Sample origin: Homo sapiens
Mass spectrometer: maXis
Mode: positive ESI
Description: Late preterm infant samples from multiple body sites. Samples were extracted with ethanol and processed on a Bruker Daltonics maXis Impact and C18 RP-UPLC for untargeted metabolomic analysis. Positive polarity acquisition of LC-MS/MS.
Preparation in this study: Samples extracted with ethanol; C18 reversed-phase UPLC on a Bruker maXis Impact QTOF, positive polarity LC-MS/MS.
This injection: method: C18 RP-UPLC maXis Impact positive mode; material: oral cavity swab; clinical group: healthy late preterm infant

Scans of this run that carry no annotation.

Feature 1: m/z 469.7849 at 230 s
261.1125:999
89.0619:613
233.0801:547
133.0869:456
467.2663:356
177.1156:297
144.0803:214
149.0619:159
251.0828:159
285.0677:151
105.0346:151
277.0986:143
262.1201:135
447.2480:126
218.1027:122
284.1445:109
196.0902:108
263.1252:105
161.0692:101
468.2649:98
240.1158:95
261.0732:91
207.0643:88
189.0441:83
221.1355:81
215.0251:76
163.0317:75
240.0447:74

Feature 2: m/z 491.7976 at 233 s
133.0880:999
89.0604:664
233.0823:413
285.0694:391
267.0596:343
303.1457:314
177.1141:307
469.2627:259
281.1817:229
303.0366:220
149.0611:211
221.1455:209
215.0237:206
102.0701:198
489.2775:185
385.0538:180
277.1011:178
489.2415:177
301.1276:152
251.0872:151
155.1017:149
124.0847:143
301.0965:140
160.9914:135
211.1456:126
313.0619:123
261.1104:117
249.0757:114

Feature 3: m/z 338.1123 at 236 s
215.0259:999
197.0131:647
338.1138:579
336.1913:559
105.0357:416
267.0559:385
285.0682:355
160.9932:272
335.1862:231
151.0399:222
179.0043:220
219.0173:160
249.0484:126
180.0042:106
275.1680:104

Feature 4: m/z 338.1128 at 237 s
338.1146:999
215.0243:826
105.0357:486
149.0627:411
336.1920:388
197.0140:375
179.0053:302
335.1837:281
285.0669:260
181.0450:209
267.0552:200
85.0306:183
219.1412:168
123.0476:166

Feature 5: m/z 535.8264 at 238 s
133.0872:999
177.1143:523
89.0618:405
144.0795:382
337.1104:376
325.1389:198
166.0960:178
87.0466:177
533.2857:176
131.0718:158
259.0910:146
221.1430:145
365.1422:140
134.0903:132
233.0794:127
325.1964:124
207.0627:123
215.0273:121
102.0718:120
323.0875:119
277.1041:112
534.2919:107
181.0509:100
287.0616:98
175.0789:95
178.1194:95
323.1513:94
339.1242:92

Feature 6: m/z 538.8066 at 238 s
538.8047:999
133.0885:332
337.1093:286
89.0619:250
537.2992:210
535.7950:206
177.1124:154
535.2959:137
124.0829:113
536.2914:108
338.1161:103
251.0870:94
233.0796:89
295.1560:89
149.0623:84
267.1606:78
144.0797:75
285.0652:74
166.0936:72
230.0747:68
333.1689:68
365.1472:67
181.0497:65
277.1046:64
329.1314:64
267.0589:61
215.0227:54
123.0464:53

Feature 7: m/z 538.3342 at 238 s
133.0883:999
89.0620:625
177.1136:357
337.1095:349
102.0689:336
124.0816:227
535.2980:191
146.0967:183
277.1010:183
155.1032:173
536.2982:151
80.0567:147
87.0464:142
73.0311:137
535.7958:112
134.0925:93
181.0546:83
295.1552:81
325.1329:75
149.0628:73
259.0860:71
285.0672:69
338.1119:66
365.1523:64
281.1777:59
293.1718:55
163.0797:52
177.0641:50

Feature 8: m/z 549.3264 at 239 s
337.1094:999
133.0885:201
338.1134:195
89.0611:118
177.1153:109
233.0814:107
144.0791:43
102.0701:31

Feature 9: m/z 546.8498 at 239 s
337.1090:999
338.1128:205
233.0823:168
133.0872:129
89.0618:80
177.1156:51
339.1155:42

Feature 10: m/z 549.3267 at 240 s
337.1096:999
338.1122:219
233.0818:179
133.0885:50
339.1132:45
177.1128:35
365.1407:32

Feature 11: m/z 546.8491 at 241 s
337.1091:999
338.1138:176
233.0816:139
89.0617:41
133.0859:33

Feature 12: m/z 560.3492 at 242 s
337.1092:999
89.0611:294
133.0878:262
249.1501:235
338.1114:136
177.1160:117
149.0602:75
102.0712:66
247.0887:53
285.0690:53
349.1734:50
124.0826:48
215.0246:48
351.2176:45
151.0413:43
87.0446:42
351.1770:40
347.1531:37
335.1828:37
73.0305:35
333.1379:34
233.0850:34
250.1522:32
221.1399:32
105.0345:31
146.0947:31
80.0565:30

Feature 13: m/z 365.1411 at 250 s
365.1403:999
215.0264:271
363.1831:236
349.2066:132
163.0804:117
99.0458:116
149.0618:106
123.0430:104
363.2198:103
105.0357:91
137.0611:82
197.0170:80
107.0528:70
121.0998:67
157.1007:64
250.1143:63
97.1021:59
237.1074:59
165.0934:56
167.0728:56
163.0333:54
347.1880:54

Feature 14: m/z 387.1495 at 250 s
167.0733:999
305.0867:846
337.1081:682
149.0624:597
215.0265:570
293.0807:478
219.0834:468
259.0831:440
277.0884:400
282.0877:391
279.1029:383
195.0694:361
249.0951:361
175.0767:359
231.0835:347
131.0513:344
319.1004:344
107.0517:323
278.0963:319
221.0931:312
265.0886:302
165.0931:298
291.1076:295
339.1272:295
105.0365:289
287.0763:283
160.0549:272
307.1004:268

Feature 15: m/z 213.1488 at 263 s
105.0354:999
149.0617:407
95.0508:161
106.0383:94
150.0650:58
77.0404:57

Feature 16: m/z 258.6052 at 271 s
105.0350:999
215.0250:712
197.0144:461
163.0774:345
179.0040:298
160.9928:132
106.0391:95
233.0366:54
216.0276:53
95.0509:51
131.0022:44
211.0303:39
198.0174:38
191.0637:35
77.0411:35
229.0416:31

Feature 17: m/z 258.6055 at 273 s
215.0246:999
105.0350:985
197.0142:702
179.0033:414
163.0769:276
160.9928:143
216.0282:106
106.0381:97
233.0356:74
211.0301:73
198.0178:68
95.0505:62
229.0408:62
164.0812:58
151.0300:45
191.0596:43
133.0184:39
112.9921:39
77.0398:38
209.0714:31
193.0187:31
180.0050:30

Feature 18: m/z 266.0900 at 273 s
105.0354:999
150.9858:633
209.0255:345
168.9957:331
253.0184:229
148.9893:168
212.9873:144
191.0183:143
95.0490:116
163.0785:85
130.9796:82
151.9895:72
77.0402:63
164.9649:60
132.9757:58
200.9839:55
235.0043:50
164.9912:42
207.0337:42
215.0239:42
197.0138:41
230.9970:40
192.9731:39
182.9770:36
187.0091:35
167.0037:35
169.9993:34
107.0539:33

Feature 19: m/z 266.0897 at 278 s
150.9852:999
168.9954:522
105.0341:483
212.9860:316
253.0171:291
209.0287:193
148.9890:137
194.9774:113
151.9885:109
215.0219:109
191.0168:104
230.9970:89
187.0095:89
163.0746:73
126.9850:67
81.0327:66
164.9651:65
182.9750:63
237.1027:60
132.9742:59
179.0029:59
254.0183:56
205.0200:52
235.0069:50
197.0161:48
130.9796:47
146.9749:47
207.0312:44

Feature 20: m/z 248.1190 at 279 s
215.0243:999
197.0139:717
105.0354:457
237.1030:421
179.0027:387
149.0131:374
131.0022:309
207.0567:228
164.9864:183
219.0919:181
167.0233:171
112.9921:154
209.0725:149
189.0442:129
191.0614:128
160.9934:124
201.0826:121
133.0187:96
146.9742:95
173.0520:78
115.0074:75
95.0499:69
216.0280:68
151.0285:61
171.0365:57
133.0526:53
116.9626:41
233.0326:40

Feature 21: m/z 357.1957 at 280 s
185.0667:999
105.0347:962
248.1196:792
215.0255:679
313.0973:658
295.0865:599
237.1027:542
133.0527:465
209.0717:406
197.0135:383
149.0135:373
271.0509:368
163.0768:355
191.0608:342
265.0982:258
207.0536:235
131.0025:226
179.0024:224
189.0447:220
253.0388:197
219.0928:191
112.9919:183
127.1123:150
247.0861:140
167.0249:136
291.0909:129
160.9917:118
173.0479:107

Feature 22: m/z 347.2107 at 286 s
149.0132:999
293.1292:856
237.1021:743
131.0022:660
223.0508:633
167.0241:620
238.1334:446
175.0823:441
275.1182:359
112.0288:335
219.0919:264
127.1122:159
184.0856:143
294.1312:128
105.0345:113
109.1023:97
201.1508:90
201.0804:90
121.0350:88
149.0615:83
183.0711:75
238.1056:74
276.1224:71
112.9931:63
182.9524:63
255.1108:60
215.0199:60
137.0226:58

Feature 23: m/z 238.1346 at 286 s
105.0346:999
149.0129:253
131.0030:222
163.0768:214
167.0228:117
219.0900:92
106.0373:83
95.0511:62
201.0804:53
98.9754:34
183.0693:33

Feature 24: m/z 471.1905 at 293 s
263.0806:999
471.1898:921
261.1101:773
301.0967:701
245.0713:602
319.1078:306
227.0602:234
233.0789:206
262.1144:176
302.1012:132
227.1291:120
264.0856:114
158.1554:110
259.0925:93
283.0881:93
245.1393:90
189.1091:58
209.0508:55
246.0758:51
163.1135:49
281.0890:48
241.0753:47
125.0959:47
415.1647:45
149.0612:39
189.0477:39
320.1110:39
468.3039:32

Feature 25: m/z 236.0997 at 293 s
105.0353:999
227.0597:587
189.0444:409
171.0336:331
209.0510:207
163.0769:178
131.0028:138
153.0230:133
95.0481:113
175.0269:113
207.0546:110
215.0208:90
201.0440:81
219.0531:81
167.0223:71
77.0401:71
149.0130:70
139.0067:66
217.0750:66
81.0695:66
109.1020:60
193.0389:58
155.0375:57
165.0131:53
91.0569:52
228.0639:50
215.0580:49

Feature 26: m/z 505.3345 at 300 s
505.3340:999
233.0783:328
503.2970:231
267.1581:151
227.1289:121
261.1097:109
149.0609:107
245.1343:95
267.0594:85
285.0965:84
215.0224:81
285.0710:67
268.1620:58
313.1039:58
163.1119:57
247.0886:53
391.0927:53
303.1106:50
159.1164:46
197.1148:45
385.1930:44
105.0334:44
234.0846:44
235.0861:43

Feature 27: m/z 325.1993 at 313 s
215.0228:999
197.0119:665
179.0027:333
323.2188:161
237.1007:135
160.9921:126
97.0651:113
285.0610:109
137.0974:96
233.0333:94
205.1221:91
119.0851:83
135.0804:82
99.0426:80
121.0651:75
95.0863:68
323.1697:65
263.2009:64
159.1187:63
145.1004:60
198.0167:60
91.0531:59
291.2005:58
135.1209:58
127.1096:56
149.0581:56
219.0900:56
161.0972:54

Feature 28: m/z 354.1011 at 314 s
215.0226:999
354.1019:974
197.0114:592
105.0337:504
179.0010:310
295.0850:272
149.0964:238
111.0826:228
161.0968:218
351.2131:218
352.2094:211
121.1007:192

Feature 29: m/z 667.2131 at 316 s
337.1029:999
609.2485:882
353.0970:830
549.2272:432
227.1429:410
610.2501:233
489.2074:224
338.1039:189
287.1638:181
354.1020:174
429.1873:155
169.0998:135
550.2352:115
369.1685:108
335.1809:91
228.1480:67
353.2276:67
337.1960:59
353.1966:58
611.2493:56
309.1451:54
185.1324:52
143.0838:50
245.1521:47
347.1858:47
157.1021:43
339.1111:42
173.0973:42

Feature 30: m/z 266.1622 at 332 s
149.0115:999
131.0008:657
247.1204:560
167.0216:401
112.0272:340
223.0470:336
93.0198:230
229.1100:215
98.9743:120
121.0324:101
112.9894:81
211.0990:68
95.0853:63
99.0205:59
132.0069:56
100.9911:55
248.1226:54
185.0345:54
118.9975:48
197.0106:41
81.0701:41
107.0846:39
209.0547:39
105.0325:38
95.0476:35
84.0154:32
155.1429:30

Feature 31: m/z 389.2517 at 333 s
112.0278:999
223.0475:744
149.0109:522
189.0949:472
131.0001:331
321.1551:330
167.0212:314
121.0326:286
265.1296:271
266.1610:240
247.1213:220
303.1438:216
155.1422:128
229.1065:68
322.1599:49
211.0983:46
224.0501:45
241.0577:43
95.0847:35
164.9829:34
377.1861:33
229.1758:32
85.1018:31

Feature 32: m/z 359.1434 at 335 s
147.0430:999
105.0324:922
163.0739:834
359.1418:593
149.0589:334
106.0373:136
164.0779:87
215.0191:70
148.0439:69
237.1079:67
107.0851:62
109.0639:61
197.0103:55

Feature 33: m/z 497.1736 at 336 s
497.1728:999
261.1069:262
277.0631:99
285.0628:87
215.0195:67
267.0529:65
129.0509:60
149.0582:59
262.1071:47
197.0099:46
105.0316:42
163.0760:41
151.1127:32
495.2860:30
135.1165:29
107.0858:26
177.1132:26
99.0436:24
333.1598:24
375.1363:24

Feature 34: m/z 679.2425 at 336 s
365.1325:999
337.1019:608
366.1369:186
338.1047:96
335.2126:48
385.1889:31

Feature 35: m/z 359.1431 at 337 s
105.0326:999
163.0741:913
359.1427:611
147.0423:571
149.0585:208
243.0916:99
191.0700:84
237.1077:77
265.1317:68
164.0725:63
106.0338:62
263.0842:61
245.0689:57
215.0218:55
139.1081:55

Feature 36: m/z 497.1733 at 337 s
497.1733:999
233.0751:139
261.1068:86
381.0909:69
305.0957:33
157.0828:18
285.0584:15
382.0932:14
234.0810:13
495.2928:13
247.0845:13
495.2440:12
267.0505:10
149.0585:9
283.1660:9
99.0816:9
262.1131:8
137.1316:8
197.0092:8
125.0951:8
215.0208:7
375.1368:7

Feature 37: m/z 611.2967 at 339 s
611.2966:999
423.1946:205
437.2098:103
211.0924:61
365.1313:56
424.1992:41
609.3151:34
227.1259:34
438.2119:32
383.1711:30
287.0603:27
125.0943:27
337.1021:25
189.1092:20
213.1101:20
171.1004:20
197.0758:19
369.1685:16
385.1689:15
215.0222:15
367.1708:14
149.0578:14
285.0637:14
401.2183:14
267.0531:13
351.1565:13
365.0954:13
399.0703:11

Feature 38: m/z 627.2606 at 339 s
627.2596:999
624.0242:465
439.1578:460
457.1694:438
263.0784:280
227.1249:278
453.1700:239
213.1096:151
471.1822:130
381.1292:126
440.1597:113
625.3083:111
249.0638:109
337.1010:101
625.2416:90
245.0670:84
401.1416:82
301.0964:79
458.1731:78
228.1317:73
379.1099:68
125.0958:60
407.0541:60
625.0233:57
435.0836:57
624.2978:54
231.0504:53
214.1118:50

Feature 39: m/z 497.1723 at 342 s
497.1727:999
233.0759:362
381.0897:350
277.0634:72
382.0919:59
234.0780:54
129.0499:31
261.1061:22
383.0968:15
149.0579:13
305.0955:13
157.0817:11

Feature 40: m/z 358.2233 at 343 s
358.2236:999
105.0318:386
163.0732:289
149.0571:166
191.0674:131
147.0438:125
342.1933:116
343.1975:79
133.0250:43
107.0851:36
164.0760:30
215.0195:27
148.0469:27
237.1367:26

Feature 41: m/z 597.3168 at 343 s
597.3168:999
409.2151:213
595.3376:132
437.2074:88
407.0540:65
227.1246:49
410.2151:49
211.0923:44
387.2349:29
189.1081:28
171.0997:22
285.0608:22
337.1022:21
438.2166:18
415.2290:17
249.1081:17
125.0944:16
183.0988:15
371.2075:14
409.1571:14
409.0551:12
215.0211:12
111.0785:12
408.0616:12
389.2380:12
228.1322:11
351.1770:10
153.0874:10

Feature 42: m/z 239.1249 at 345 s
105.0323:999
163.0735:244
95.0475:103
77.0391:102
106.0375:92
215.0204:60
197.0109:52
163.0300:37

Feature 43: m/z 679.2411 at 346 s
365.1306:999
337.0993:443
366.1353:168
338.1037:79
367.2001:42
367.1357:42
677.4261:32
335.2142:32

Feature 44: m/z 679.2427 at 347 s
365.1322:999
337.0999:426
438.1911:255
437.1892:254
366.1333:202
338.1030:82
367.2032:81
367.1372:59
439.1963:42
337.2300:31
383.1673:30

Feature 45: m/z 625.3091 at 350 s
622.0188:999
625.3090:337
623.0217:250
539.9963:127
437.2074:115
558.0084:46
477.9826:45
475.9868:32
211.0913:31

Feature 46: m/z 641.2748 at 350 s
641.2754:999
453.1721:872
227.1243:599
471.1818:450
337.1000:235
263.0760:222
454.1765:172
415.1566:125
301.0890:125
324.1379:116
245.0650:101
228.1278:99
472.1857:96
277.1349:76
149.0566:70
189.1101:63
335.2159:59
338.1011:55
455.1837:54
639.3342:49
337.2321:47
371.2043:46
325.1382:44
397.1500:42
125.0943:38
638.3785:34
324.1796:33
227.0561:33

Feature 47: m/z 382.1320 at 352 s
213.0341:999
382.1279:522
195.0013:249
335.1380:178
105.0340:163
121.0271:142
215.0186:139
259.0866:139
123.1155:117
178.9974:105
355.1809:105
243.0933:104
379.2770:102
285.0648:93
176.9936:87
133.1009:82

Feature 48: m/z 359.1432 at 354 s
163.0726:999
105.0320:953
121.0268:944
179.0677:615
164.0747:136
106.0357:86
122.0290:62
83.0870:59
149.0573:49
180.0724:47
111.0781:47
357.1949:47
131.0858:45
123.0782:44
161.0572:39
107.0473:38
281.2057:38
139.1085:36
247.0890:35

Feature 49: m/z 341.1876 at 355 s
105.0321:999
163.0730:903
341.1888:482
149.0589:83
164.0746:59
285.1246:59
106.0356:57
95.0487:47
269.1317:45
197.0086:35
105.0693:35
107.0864:34
123.0405:33
215.0201:31
133.0983:31

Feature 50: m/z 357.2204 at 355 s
163.0723:999
105.0320:979
121.0266:887
179.0671:551
83.0842:154
355.2799:143
180.0693:124
149.0577:89
133.0607:74
164.0743:72
317.1557:63
133.1025:57
355.1802:55
93.0680:54
357.2200:52
97.0650:50

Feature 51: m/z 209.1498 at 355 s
105.0321:999
149.0581:354
209.1518:175
194.1265:115
95.0471:92
106.0361:64
179.1033:63
